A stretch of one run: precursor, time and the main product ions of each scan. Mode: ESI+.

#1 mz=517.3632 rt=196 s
{"peaks": [[59.065,92],[119.080,27],[367.327,96],[397.250,100],[401.253,75],[457.325,80]]}

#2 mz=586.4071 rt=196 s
{"peaks": [[119.085,14],[135.083,4],[273.262,12],[289.257,4],[302.304,49],[367.328,3],[368.233,4],[435.311,8],[466.235,4],[526.273,4],[551.366,2],[569.386,100],[586.402,39]]}

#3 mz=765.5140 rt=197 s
{"peaks": [[219.172,3],[309.213,4],[327.218,3],[383.245,4],[401.266,6],[421.220,9],[421.317,4],[421.362,6],[481.213,4],[635.480,5],[637.490,4],[653.501,8],[655.522,4],[678.470,3],[705.466,61],[727.541,12],[729.543,9],[765.510,100]]}

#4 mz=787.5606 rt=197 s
{"peaks": [[184.072,3],[309.209,9],[327.224,6],[383.248,7],[401.259,4],[443.267,61],[443.359,2],[461.271,2],[607.499,5],[635.491,5],[653.485,2],[653.511,5],[667.513,33],[727.542,33],[729.492,2],[751.534,2],[769.535,2],[787.552,100]]}

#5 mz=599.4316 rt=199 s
{"peaks": [[203.141,4],[204.146,2],[219.174,91],[220.178,100],[221.180,45],[427.265,2],[526.316,3],[582.381,13]]}

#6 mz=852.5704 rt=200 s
{"peaks": [[184.076,27],[289.167,7],[525.279,9],[582.341,28],[669.440,11],[669.477,31],[761.481,11],[792.482,14],[793.426,8],[793.468,60],[800.494,8],[816.537,26],[816.554,5],[817.540,100],[834.512,14],[834.559,32],[834.598,8],[835.552,11]]}

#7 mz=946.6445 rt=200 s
{"peaks": [[367.285,3],[602.356,100],[831.565,3],[884.893,2],[886.674,2],[888.612,2],[910.624,2],[946.640,26]]}

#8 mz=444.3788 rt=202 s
{"peaks": [[59.063,61],[149.026,4],[309.221,4],[310.210,9],[323.221,9],[324.236,30],[409.311,2],[427.278,2],[427.308,7],[444.373,100]]}

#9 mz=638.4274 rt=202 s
{"peaks": [[59.062,16],[165.037,5],[173.038,11],[241.060,6],[337.030,10],[353.190,26],[354.190,29],[383.328,5],[393.083,22],[394.084,8],[526.211,13],[526.235,6],[581.284,19],[582.236,14],[582.275,87],[582.299,16],[603.489,5],[638.435,100]]}

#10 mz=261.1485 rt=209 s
{"peaks": [[98.976,100],[99.979,35],[102.967,24],[140.000,17],[141.006,21],[141.036,16],[158.994,41],[159.015,11],[159.037,28],[159.063,11],[159.998,27],[160.035,20],[177.006,24],[178.047,27],[201.024,14],[201.061,28],[220.053,16],[226.182,17]]}

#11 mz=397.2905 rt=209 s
{"peaks": [[105.068,13],[113.131,18],[149.023,88],[150.026,46],[155.033,45],[173.040,87],[173.050,17],[173.062,11],[216.953,13],[256.966,94],[262.151,42],[285.169,100],[303.180,11],[337.233,95],[337.248,40],[355.243,12],[379.313,34],[380.215,59]]}

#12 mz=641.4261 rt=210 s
{"peaks": [[219.173,100],[641.434,80]]}

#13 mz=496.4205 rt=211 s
{"peaks": [[60.084,4],[86.094,3],[88.111,3],[89.059,5],[104.106,23],[133.084,20],[151.075,6],[184.073,95],[195.128,7],[283.176,52],[401.336,9],[461.378,20],[461.406,5],[478.328,36],[478.353,3],[479.397,13],[494.891,3],[496.420,100]]}

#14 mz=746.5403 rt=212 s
{"peaks": [[133.065,1],[177.091,12],[184.072,12],[339.328,1],[356.289,2],[413.268,7],[547.317,2],[655.314,2],[673.316,2],[684.330,1],[728.521,34],[729.347,3],[746.539,100]]}

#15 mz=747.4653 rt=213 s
{"peaks": [[177.091,17],[178.094,6],[184.073,14],[276.101,15],[382.142,7],[414.267,5],[438.197,9],[506.193,43],[544.241,5],[562.251,20],[562.269,5],[600.318,5],[618.320,100],[674.382,28],[674.411,5],[729.527,69],[730.436,13],[730.459,8]]}

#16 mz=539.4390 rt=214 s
{"peaks": [[59.062,7],[184.075,13],[281.054,5],[340.285,23],[477.282,20],[479.250,27],[479.273,7],[521.390,7],[522.455,14],[539.443,100]]}

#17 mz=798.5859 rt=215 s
{"peaks": [[149.023,16],[167.034,5],[184.073,15],[261.148,4],[279.159,8],[391.284,100],[408.308,4],[780.551,78]]}

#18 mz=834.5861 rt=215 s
{"peaks": [[184.075,12],[651.459,1],[678.458,2],[705.426,1],[716.471,3],[761.491,2],[774.315,2],[774.427,2],[774.438,1],[775.421,1],[798.536,2],[798.576,4],[816.510,2],[816.556,4],[816.584,5],[816.616,1],[817.551,15],[834.580,100]]}

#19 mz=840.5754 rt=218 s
{"peaks": [[184.072,16],[450.343,2],[672.425,3],[804.550,35],[822.559,59],[840.566,100]]}

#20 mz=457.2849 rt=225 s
{"peaks": [[155.027,15],[173.041,16],[285.161,15],[285.172,14],[323.229,70],[337.232,11],[337.248,5],[341.236,23],[345.166,20],[355.245,10],[396.289,7],[397.251,10],[397.287,85],[401.226,52],[415.293,23],[415.318,7],[439.375,3],[457.284,100]]}

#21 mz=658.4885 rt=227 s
{"peaks": [[133.064,3],[133.085,1],[177.092,23],[181.094,1],[365.320,2],[367.337,1],[369.356,1],[459.253,3],[459.277,3],[623.467,1],[656.374,3],[658.491,100]]}

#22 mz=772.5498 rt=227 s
{"peaks": [[184.073,22],[413.265,3],[414.270,4],[754.536,100],[772.544,67]]}

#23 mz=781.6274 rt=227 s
{"peaks": [[184.073,3],[381.298,100],[383.329,4],[530.291,2],[566.184,3],[746.510,4],[763.507,2],[764.474,2],[781.629,22]]}

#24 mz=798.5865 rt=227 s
{"peaks": [[113.132,2],[149.023,22],[167.032,7],[184.073,7],[261.149,5],[279.159,8],[391.284,100],[408.314,4],[762.552,3],[780.554,14]]}

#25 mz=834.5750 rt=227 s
{"peaks": [[219.174,3],[336.192,3],[470.231,2],[498.296,2],[526.294,3],[554.353,2],[576.267,10],[599.380,2],[632.330,11],[660.399,7],[688.398,8],[705.420,3],[716.462,3],[761.483,17],[772.518,3],[817.547,100],[834.569,36]]}

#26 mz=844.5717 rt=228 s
{"peaks": [[184.072,19],[492.342,1],[785.479,7],[808.548,5],[808.590,10],[826.531,6],[826.565,12],[826.594,14],[826.628,1],[844.564,100]]}

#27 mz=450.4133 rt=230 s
{"peaks": [[59.063,65],[60.058,3],[60.066,7],[89.058,5],[89.066,3],[133.088,4],[151.099,15],[261.155,2],[281.058,3],[285.279,3],[329.307,4],[341.056,6],[347.317,100],[377.090,3],[415.267,4],[433.376,5],[433.393,27],[450.418,45]]}

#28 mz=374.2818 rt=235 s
{"peaks": [[88.113,7],[115.042,5],[135.116,3],[245.180,7],[283.260,7],[339.261,8],[357.232,19],[374.281,100]]}

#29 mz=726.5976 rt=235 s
{"peaks": [[113.132,2],[149.023,33],[167.031,12],[279.162,24],[335.134,3],[336.316,5],[391.286,100],[391.306,17],[397.300,2],[398.289,3],[398.309,6],[415.290,11],[622.159,7],[666.377,4],[726.594,27]]}

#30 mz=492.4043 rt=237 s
{"peaks": [[60.082,3],[100.114,3],[102.129,100],[251.048,17],[307.112,21],[363.169,28],[419.234,31],[419.259,3],[475.297,35],[492.402,50]]}

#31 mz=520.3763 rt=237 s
{"peaks": [[184.071,7],[184.086,2],[348.359,15],[366.372,12],[383.327,1],[414.267,7],[502.350,7],[502.376,16],[503.340,2],[520.381,100]]}

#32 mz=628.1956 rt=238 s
{"peaks": [[207.031,5],[223.063,25],[267.000,11],[268.976,4],[281.050,17],[285.011,5],[297.083,9],[299.062,3],[341.020,14],[355.069,80],[359.030,4],[369.352,4],[371.101,100],[429.090,14],[445.117,28],[593.155,13],[611.170,9],[628.193,64]]}

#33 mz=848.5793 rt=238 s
{"peaks": [[184.076,30],[185.078,4],[665.497,3],[665.525,6],[789.490,5],[789.522,8],[812.583,3],[828.544,3],[830.561,100],[830.686,3],[831.452,4],[831.620,4],[842.582,3],[845.841,4]]}

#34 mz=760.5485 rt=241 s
{"peaks": [[184.073,23],[742.537,100],[760.549,66]]}

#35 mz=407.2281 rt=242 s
{"peaks": [[136.970,45],[164.970,53],[182.980,39],[184.077,33],[222.883,20],[224.057,21],[240.895,20],[241.022,34],[279.158,16],[295.102,37],[295.198,21],[317.179,100],[318.180,53],[335.195,54],[336.202,54],[347.298,18],[398.256,41],[407.232,56]]}

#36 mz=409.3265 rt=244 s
{"peaks": [[57.073,2],[71.088,3],[113.133,2],[121.029,2],[149.024,100],[150.027,50],[167.035,16],[168.037,9],[261.153,3],[262.149,4],[279.160,6],[280.164,9],[391.283,4],[392.287,74],[409.330,36]]}

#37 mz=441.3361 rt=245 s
{"peaks": [[59.063,1],[89.063,1],[163.013,1],[172.944,1],[184.075,4],[260.957,3],[300.988,1],[303.288,2],[304.286,2],[304.297,1],[340.173,2],[357.182,2],[358.180,2],[364.194,2],[424.337,1],[432.401,1],[441.335,100]]}

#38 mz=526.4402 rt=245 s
{"peaks": [[59.063,4],[59.070,12],[88.114,44],[89.062,18],[100.111,2],[133.088,26],[136.060,8],[177.113,46],[184.070,19],[327.201,100],[411.281,5],[412.273,19],[491.351,10],[509.410,58]]}

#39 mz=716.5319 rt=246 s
{"peaks": [[113.129,2],[133.082,2],[149.024,11],[167.034,4],[177.091,8],[261.149,3],[279.162,2],[326.309,1],[326.344,12],[326.373,3],[369.354,3],[390.362,1],[391.281,26],[698.413,4],[699.377,1],[716.525,100]]}

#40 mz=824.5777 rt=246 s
{"peaks": [[184.074,19],[806.562,71],[824.577,100]]}

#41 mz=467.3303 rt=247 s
{"peaks": [[76.078,4],[175.016,12],[231.080,28],[258.959,10],[355.208,32],[381.003,12],[407.174,4],[407.349,31],[411.267,100],[426.347,4],[432.341,17]]}

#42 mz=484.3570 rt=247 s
{"peaks": [[175.015,12],[231.078,13],[355.202,33],[411.265,100],[467.328,6],[484.354,12]]}

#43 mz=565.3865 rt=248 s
{"peaks": [[197.042,18],[386.357,1],[507.210,1],[565.385,100]]}

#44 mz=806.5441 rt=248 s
{"peaks": [[184.074,10],[391.280,1],[399.249,1],[414.269,2],[415.205,1],[415.271,1],[416.213,1],[416.266,1],[623.471,1],[623.516,1],[747.446,2],[774.568,1],[788.539,18],[789.548,1],[806.542,100]]}

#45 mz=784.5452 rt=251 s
{"peaks": [[184.073,21],[185.077,2],[367.336,4],[369.350,4],[383.326,3],[383.342,3],[393.302,10],[394.304,12],[413.261,4],[414.272,5],[766.541,100],[782.009,2]]}

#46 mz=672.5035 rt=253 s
{"peaks": [[133.067,2],[177.091,23],[184.075,3],[221.120,2],[313.147,2],[367.337,1],[369.353,17],[479.366,1],[493.386,1],[547.022,3],[637.168,2],[637.474,3],[654.491,1],[655.321,2],[655.399,3],[655.451,2],[655.486,1],[672.503,100]]}

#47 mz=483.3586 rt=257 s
{"peaks": [[59.063,24],[150.042,5],[211.116,6],[245.156,26],[257.000,16],[283.173,57],[284.177,42],[285.189,24],[313.179,25],[341.244,8],[368.258,6],[369.246,46],[403.240,7],[409.273,7],[409.286,4],[425.303,100],[466.377,7],[466.412,5]]}

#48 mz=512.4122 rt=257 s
{"peaks": [[88.114,34],[133.085,4],[151.148,4],[245.149,7],[285.183,6],[313.176,5],[327.200,12],[327.233,4],[341.249,16],[351.256,14],[369.240,33],[369.265,9],[411.257,4],[411.284,10],[425.303,100],[495.379,4],[495.399,5],[512.409,95]]}

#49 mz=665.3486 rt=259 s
{"peaks": [[119.084,17],[131.082,3],[133.065,17],[235.152,7],[237.163,20],[279.122,9],[297.107,8],[307.119,6],[383.330,3],[545.256,6],[605.402,8],[606.458,5],[607.454,26],[621.312,4],[647.495,8],[648.431,6],[656.478,6],[665.353,100]]}

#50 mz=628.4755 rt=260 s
{"peaks": [[119.085,7],[133.066,7],[146.986,4],[177.092,82],[223.063,4],[266.995,4],[281.051,7],[341.019,11],[355.070,30],[369.355,23],[371.099,26],[415.232,24],[415.250,7],[423.376,6],[445.118,10],[453.347,5],[569.359,100],[611.426,16]]}

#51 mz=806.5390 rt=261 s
{"peaks": [[184.074,11],[399.284,1],[415.202,1],[416.210,1],[416.316,1],[623.513,1],[653.434,1],[747.477,2],[747.502,2],[788.534,26],[789.522,1],[806.545,100]]}

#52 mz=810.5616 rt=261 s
{"peaks": [[184.072,18],[369.354,1],[478.344,1],[627.461,6],[627.509,2],[751.418,3],[751.451,4],[751.488,3],[757.537,2],[775.534,1],[775.555,3],[779.454,2],[792.558,50],[793.408,2],[796.557,9],[797.536,2],[807.960,6],[810.560,100]]}

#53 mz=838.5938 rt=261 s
{"peaks": [[184.073,40],[655.490,3],[779.487,14],[796.555,5],[803.569,2],[806.570,2],[820.585,100],[835.850,6]]}

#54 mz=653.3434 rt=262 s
{"peaks": [[59.064,3],[135.120,2],[370.363,1],[381.340,1],[391.105,6],[392.300,5],[447.158,4],[447.194,18],[653.335,100]]}

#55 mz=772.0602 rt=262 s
{"peaks": [[184.074,100],[384.341,6],[753.579,12],[754.539,76],[754.571,8]]}

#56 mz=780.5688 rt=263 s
{"peaks": [[184.073,5],[383.330,1],[573.488,1],[579.498,1],[597.506,15],[721.499,13],[756.553,1],[762.549,2],[780.567,100]]}

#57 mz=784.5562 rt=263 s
{"peaks": [[184.073,23],[367.334,5],[369.352,11],[383.332,8],[384.337,2],[391.282,2],[731.531,3],[731.547,2],[748.515,2],[749.537,7],[756.554,4],[766.541,84],[767.533,2],[767.558,3],[784.555,100]]}

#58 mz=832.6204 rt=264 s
{"peaks": [[184.072,20],[756.552,100],[774.561,51],[782.553,2],[782.576,3],[800.581,6],[814.522,2],[814.560,9],[815.530,3]]}

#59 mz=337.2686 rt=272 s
{"peaks": [[57.083,21],[67.053,23],[85.064,26],[123.112,52],[137.128,11],[149.019,11],[149.137,34],[152.099,23],[174.942,25],[201.045,79],[279.092,31],[319.250,100],[319.345,56],[320.302,50]]}

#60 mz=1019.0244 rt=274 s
{"peaks": [[343.352,4],[344.351,100],[681.685,87],[1019.019,17]]}

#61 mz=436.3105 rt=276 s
{"peaks": [[71.087,1],[98.975,3],[149.023,3],[275.164,1],[333.177,2],[351.180,1],[374.270,7],[376.288,52],[384.911,1],[391.291,3],[394.298,13],[419.168,13],[419.316,2],[419.327,3],[436.310,100]]}

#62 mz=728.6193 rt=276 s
{"peaks": [[113.133,4],[149.023,30],[167.033,11],[261.148,3],[279.159,13],[391.285,100],[728.629,3]]}

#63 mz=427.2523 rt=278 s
{"peaks": [[88.113,4],[89.115,2],[164.986,11],[179.002,15],[180.981,5],[192.977,2],[194.997,8],[210.990,3],[247.064,7],[261.079,3],[263.062,6],[277.078,2],[279.093,2],[329.142,3],[345.140,2],[371.257,5],[410.412,2],[427.256,100]]}

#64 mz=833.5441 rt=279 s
{"peaks": [[163.111,3],[217.158,4],[219.175,8],[346.178,2],[417.159,4],[486.226,4],[498.224,3],[524.276,2],[562.328,3],[580.343,2],[592.266,18],[648.329,11],[686.386,1],[704.390,9],[742.444,4],[798.505,6],[815.590,2],[833.544,100]]}

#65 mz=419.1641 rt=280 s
{"peaks": [[71.088,8],[85.103,4],[147.115,5],[149.023,20],[225.061,4],[229.001,5],[230.009,4],[273.209,7],[275.165,5],[279.113,4],[293.181,6],[337.186,7],[341.182,29],[342.183,4],[359.191,6],[363.105,9],[402.350,6],[419.167,100]]}

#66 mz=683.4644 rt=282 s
{"peaks": [[59.063,4],[223.049,4],[271.207,11],[279.112,4],[335.176,5],[397.066,3],[453.119,18],[509.187,28],[510.189,18],[511.186,9],[511.206,7],[566.246,6],[567.250,11],[621.310,19],[622.305,16],[622.328,7],[623.315,100],[683.470,59]]}

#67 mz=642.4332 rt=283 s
{"peaks": [[119.084,2],[369.349,4],[385.293,4],[455.131,3],[456.134,4],[457.133,2],[505.354,3],[511.188,4],[512.193,10],[513.196,10],[569.258,11],[624.324,3],[625.320,100],[625.406,8]]}

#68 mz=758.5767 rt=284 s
{"peaks": [[184.072,29],[306.280,1],[383.326,1],[503.100,1],[621.303,3],[638.342,2],[643.289,3],[723.490,2],[728.913,1],[740.556,47],[741.515,2],[741.570,2],[758.570,100]]}

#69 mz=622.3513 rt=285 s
{"peaks": [[215.143,5],[223.052,17],[224.055,9],[271.206,8],[272.209,11],[279.115,14],[280.118,12],[335.178,13],[336.180,17],[398.064,5],[433.154,5],[434.158,8],[453.123,16],[454.126,28],[509.185,37],[510.189,100],[565.247,14],[566.251,73]]}

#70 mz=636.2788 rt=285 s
{"peaks": [[133.086,9],[147.117,7],[177.104,8],[205.045,11],[219.165,22],[279.105,13],[279.119,5],[280.123,14],[383.329,18],[434.157,20],[453.124,32],[454.143,12],[509.181,23],[510.170,9],[619.319,21],[621.289,46],[621.322,14],[622.317,100]]}

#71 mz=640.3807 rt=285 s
{"peaks": [[223.052,4],[224.055,3],[272.209,3],[279.114,3],[280.118,4],[281.121,3],[335.177,3],[336.180,5],[337.183,5],[454.127,7],[455.129,8],[509.184,4],[510.188,19],[511.191,30],[566.251,10],[567.253,32],[622.313,8],[623.314,100]]}

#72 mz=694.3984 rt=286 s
{"peaks": [[74.098,8],[253.251,1],[279.114,1],[453.130,1],[479.363,1],[509.176,4],[565.238,2],[579.535,21],[621.311,13],[692.170,1],[692.202,1],[694.395,100]]}

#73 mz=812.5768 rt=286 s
{"peaks": [[184.074,25],[794.569,100],[812.572,75]]}

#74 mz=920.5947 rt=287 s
{"peaks": [[267.204,2],[341.304,10],[621.307,6],[625.517,100],[885.550,44],[903.558,3],[920.593,13]]}

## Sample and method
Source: Rattus norvegicus
Feeding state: Fast
Method: reversed phase LC-QTOF
Treatment: caloric restriction 40%
Material: plasma
Time: 52 weeks of diet
Genotype: low capacity runner
Study: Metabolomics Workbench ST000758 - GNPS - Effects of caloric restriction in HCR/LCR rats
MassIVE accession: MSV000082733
